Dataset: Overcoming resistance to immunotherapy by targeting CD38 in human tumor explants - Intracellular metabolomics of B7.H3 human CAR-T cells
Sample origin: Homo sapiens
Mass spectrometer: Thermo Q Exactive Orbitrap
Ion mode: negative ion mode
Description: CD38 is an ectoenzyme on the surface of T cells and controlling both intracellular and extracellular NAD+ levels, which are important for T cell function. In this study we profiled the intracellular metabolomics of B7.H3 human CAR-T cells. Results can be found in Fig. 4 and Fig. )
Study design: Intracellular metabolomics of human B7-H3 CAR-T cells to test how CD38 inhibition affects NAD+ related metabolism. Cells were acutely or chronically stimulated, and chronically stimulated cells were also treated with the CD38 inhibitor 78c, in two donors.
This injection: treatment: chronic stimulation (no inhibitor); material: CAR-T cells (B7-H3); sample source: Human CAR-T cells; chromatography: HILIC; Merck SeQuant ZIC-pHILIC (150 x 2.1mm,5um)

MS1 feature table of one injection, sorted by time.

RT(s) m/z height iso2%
1098 304.869 2.3e5 -
1098 713.702 1.9e5 -
1098 599.749 1.7e5 -
1098 627.733 1.6e5 -
1098 668.705 1.6e5 -
1098 733.697 1.5e5 -
1098 688.703 1.4e5 -
1099 488.781 6.1e5 -
1099 194.908 5.8e5 -
1099 554.754 5.0e5 -
1099 594.746 2.5e5 -
1099 782.659 2.4e5 -
1099 493.784 1.8e5 -
1099 615.724 1.7e5 -
1099 119.001 1.7e5 -
1099 532.771 1.5e5 -
1099 619.746 1.4e5 -
1100 382.817 1.1e6 -
1100 570.728 3.5e5 -
1100 440.802 3.1e5 -
1100 154.915 3.0e5 -
1100 141.973 2.6e5 -
1100 676.694 2.5e5 34
1100 450.787 2.3e5 -
1100 610.721 2.0e5 -
1100 97.984 1.8e5 -
1100 607.736 1.8e5 -
1100 692.668 1.7e5 -
1100 798.632 1.5e5 -
1100 501.771 1.4e5 -
1101 342.825 1.2e6 22
1101 448.789 1.1e6 -
1101 276.853 1.0e6 -
1101 72.969 9.6e5 -
1101 198.905 7.5e5 -
1101 166.054 4.9e5 -
1101 504.755 3.3e5 -
1101 238.859 2.1e5 -
1101 320.843 1.5e5 -
1101 904.596 1.5e5 -
1103 236.861 8.8e5 -
1103 398.791 3.8e5 -
1103 358.799 3.2e5 -
1103 466.761 1.6e5 -
1104 94.993 7.3e5 -
1104 464.763 4.9e5 -
1104 278.851 2.2e5 -
1104 384.815 2.2e5 -
1104 216.915 1.7e5 -
1104 586.702 1.5e5 -
1106 480.737 1.5e5 -
1125 95.980 8.9e5 -
1125 96.969 5.7e5 -
1125 312.914 2.6e5 -
1125 347.885 1.9e5 -
1125 367.881 1.9e5 -
1127 400.867 8.1e5 -
1128 334.896 1.1e6 -
1128 294.903 6.8e5 -
1128 440.860 3.0e5 -
1138 94.993 8.9e5 -
1161 94.993 1.0e6 -
1162 95.980 6.3e5 -
1178 94.993 1.1e6 -
1191 95.980 6.2e5 -
